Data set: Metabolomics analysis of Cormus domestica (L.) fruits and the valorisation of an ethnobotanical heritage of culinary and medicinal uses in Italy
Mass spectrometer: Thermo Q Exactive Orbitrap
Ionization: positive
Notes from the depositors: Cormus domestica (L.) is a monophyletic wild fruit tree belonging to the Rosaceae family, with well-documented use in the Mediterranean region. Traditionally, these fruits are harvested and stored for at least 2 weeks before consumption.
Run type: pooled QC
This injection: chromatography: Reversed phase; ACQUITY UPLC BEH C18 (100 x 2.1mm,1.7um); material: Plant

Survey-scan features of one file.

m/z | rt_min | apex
417.109 | 6.09 | 1.3e6
343.173 | 6.09 | 1.2e6
181.122 | 6.10 | 7.6e6
329.157 | 6.10 | 6.9e6
260.185 | 6.10 | 6.4e6
145.122 | 6.10 | 5.0e6
281.172 | 6.10 | 2.4e6
487.215 | 6.10 | 7.7e6
177.088 | 6.10 | 3.9e6
143.034 | 6.10 | 1.5e6
553.261 | 6.10 | 1.1e6
179.107 | 6.10 | 1.1e6
115.075 | 6.11 | 3.8e6
97.065 | 6.11 | 2.9e6
137.096 | 6.11 | 1.9e6
121.101 | 6.11 | 1.6e6
727.372 | 6.11 | 1.4e6
487.194 | 6.11 | 4.0e6
381.188 | 6.11 | 2.0e6
399.199 | 6.13 | 3.1e6
115.039 | 6.13 | 2.1e6
481.159 | 6.13 | 2.0e6
403.193 | 6.13 | 1.4e6
295.102 | 6.13 | 1.1e6
401.214 | 6.13 | 2.3e6
381.726 | 6.13 | 1.2e6
253.104 | 6.14 | 8.3e6
235.130 | 6.14 | 7.8e6
258.206 | 6.14 | 2.7e6
230.175 | 6.14 | 2.1e6
248.149 | 6.14 | 1.7e6
276.180 | 6.14 | 2.5e6
369.188 | 6.14 | 1.2e6
173.985 | 6.15 | 2.1e6
137.132 | 6.15 | 1.2e6
385.183 | 6.15 | 1.1e6
193.119 | 6.15 | 1.1e6
357.188 | 6.16 | 2.8e6
143.034 | 6.16 | 1.3e6
518.398 | 6.17 | 1.0e6
529.389 | 6.17 | 1.2e6
487.214 | 6.18 | 2.3e6
90.977 | 6.18 | 1.2e6
325.162 | 6.18 | 2.4e6
129.091 | 6.19 | 2.8e6
403.230 | 6.19 | 3.2e6
125.986 | 6.19 | 1.9e6
183.102 | 6.19 | 1.7e6
267.120 | 6.20 | 2.5e6
381.248 | 6.20 | 1.5e6
387.199 | 6.20 | 1.2e6
230.175 | 6.21 | 3.0e6
167.107 | 6.21 | 2.4e6
173.985 | 6.21 | 2.1e6
397.219 | 6.21 | 1.2e6
235.130 | 6.21 | 9.6e6
195.138 | 6.21 | 6.1e6
213.148 | 6.21 | 3.6e6
258.206 | 6.21 | 3.5e6
493.134 | 6.21 | 1.7e6
115.039 | 6.21 | 1.3e6
311.146 | 6.22 | 5.9e6
257.136 | 6.22 | 5.4e6
195.099 | 6.22 | 1.6e6
334.222 | 6.22 | 1.3e6
235.154 | 6.22 | 1.3e6
252.180 | 6.22 | 1.1e6
253.141 | 6.23 | 2.8e6
115.039 | 6.23 | 1.3e6
145.086 | 6.23 | 1.1e6
323.146 | 6.23 | 2.8e6
191.143 | 6.23 | 2.4e6
279.157 | 6.23 | 1.5e6
203.128 | 6.23 | 1.3e6
283.188 | 6.23 | 1.1e6
269.136 | 6.23 | 1.0e6
211.094 | 6.24 | 7.9e6
217.143 | 6.24 | 2.4e6
134.996 | 6.24 | 5.6e6
463.325 | 6.25 | 7.6e6
441.343 | 6.25 | 3.1e6
287.146 | 6.25 | 3.9e6
229.141 | 6.25 | 2.4e6
401.214 | 6.25 | 2.2e6
173.985 | 6.26 | 2.3e6
337.162 | 6.26 | 1.7e6
249.110 | 6.27 | 3.2e6
169.086 | 6.27 | 3.2e6
293.136 | 6.28 | 1.5e6
371.146 | 6.28 | 1.4e6
135.117 | 6.28 | 2.8e6
251.125 | 6.28 | 2.7e6
487.215 | 6.28 | 2.6e6
350.217 | 6.28 | 2.3e6
378.236 | 6.28 | 1.9e6
171.138 | 6.28 | 1.7e6
377.180 | 6.28 | 1.0e6
473.340 | 6.29 | 6.2e6
417.173 | 6.29 | 2.6e6
484.330 | 6.29 | 1.6e6
143.034 | 6.29 | 1.4e6
197.114 | 6.29 | 1.1e6
407.792 | 6.29 | 3.0e6
211.133 | 6.29 | 1.4e6
395.191 | 6.29 | 1.4e6
233.115 | 6.29 | 1.2e6
209.114 | 6.29 | 1.2e6
77.941 | 6.30 | 1.4e6
396.801 | 6.30 | 6.7e6
211.169 | 6.30 | 1.2e6
308.568 | 6.30 | 1.1e6
725.572 | 6.31 | 1.7e6
75.499 | 6.31 | 3.9e6
373.214 | 6.31 | 3.8e6
306.243 | 6.31 | 3.6e6
75.499 | 6.31 | 2.9e6
370.716 | 6.31 | 2.2e6
78.054 | 6.31 | 1.7e6
382.728 | 6.31 | 1.5e6
331.254 | 6.31 | 1.4e6
78.053 | 6.31 | 1.3e6
371.215 | 6.32 | 9.2e6
127.039 | 6.32 | 7.8e6
696.538 | 6.32 | 6.5e6
368.219 | 6.32 | 4.6e6
77.941 | 6.32 | 3.7e6
717.467 | 6.32 | 3.2e6
85.064 | 6.32 | 2.2e6
75.612 | 6.32 | 1.6e6
143.034 | 6.32 | 1.2e6
75.610 | 6.32 | 1.1e6
763.463 | 6.32 | 1.1e6
367.219 | 6.32 | 7.3e6
77.943 | 6.32 | 4.6e6
75.500 | 6.32 | 4.2e6
159.117 | 6.32 | 3.3e6
114.091 | 6.32 | 2.7e6
366.714 | 6.32 | 2.3e6
698.485 | 6.32 | 2.3e6
393.226 | 6.32 | 1.8e6
769.480 | 6.32 | 1.6e6
373.715 | 6.33 | 1.4e6
375.241 | 6.33 | 1.4e6
369.217 | 6.33 | 1.4e6
213.112 | 6.33 | 7.6e6
372.214 | 6.33 | 4.9e6
167.104 | 6.33 | 2.9e6
227.128 | 6.33 | 2.6e6
396.235 | 6.33 | 1.8e6
167.107 | 6.33 | 1.6e6
235.094 | 6.34 | 9.0e6
230.139 | 6.34 | 4.0e6
724.569 | 6.34 | 3.4e6
195.102 | 6.34 | 2.0e6
217.120 | 6.34 | 1.7e6
177.127 | 6.35 | 2.5e6
115.039 | 6.35 | 1.2e6
195.099 | 6.36 | 1.5e6
332.258 | 6.36 | 1.5e6
127.112 | 6.36 | 1.2e6
325.227 | 6.37 | 4.6e6
311.146 | 6.37 | 3.5e6
153.127 | 6.38 | 4.0e6
441.173 | 6.38 | 5.3e6
281.172 | 6.38 | 2.4e6
233.114 | 6.38 | 1.5e6
383.168 | 6.38 | 1.0e6
436.217 | 6.39 | 3.5e6
295.151 | 6.39 | 7.4e6
337.162 | 6.39 | 1.3e6
143.034 | 6.39 | 1.2e6
325.162 | 6.40 | 1.5e6
115.039 | 6.41 | 1.2e6
209.078 | 6.42 | 1.9e6
173.985 | 6.42 | 2.2e6
213.145 | 6.42 | 1.8e6
397.183 | 6.42 | 1.2e6
209.114 | 6.43 | 3.8e6
281.136 | 6.43 | 2.2e6
369.188 | 6.43 | 2.0e6
487.214 | 6.43 | 1.8e6
207.099 | 6.43 | 1.2e6
141.958 | 6.43 | 1.9e6
433.204 | 6.44 | 1.6e6
329.243 | 6.45 | 1.2e6
311.146 | 6.45 | 3.4e6
293.172 | 6.46 | 1.0e6
293.136 | 6.46 | 3.4e6
323.146 | 6.46 | 3.3e6
339.141 | 6.46 | 2.7e6
249.146 | 6.47 | 1.3e6
123.080 | 6.48 | 8.8e6
301.162 | 6.48 | 4.1e6
211.094 | 6.48 | 2.5e6
453.173 | 6.48 | 1.7e6
518.890 | 6.48 | 8.2e6
529.881 | 6.48 | 7.0e6
399.199 | 6.48 | 5.8e6
540.872 | 6.48 | 2.9e6
215.164 | 6.48 | 2.1e6
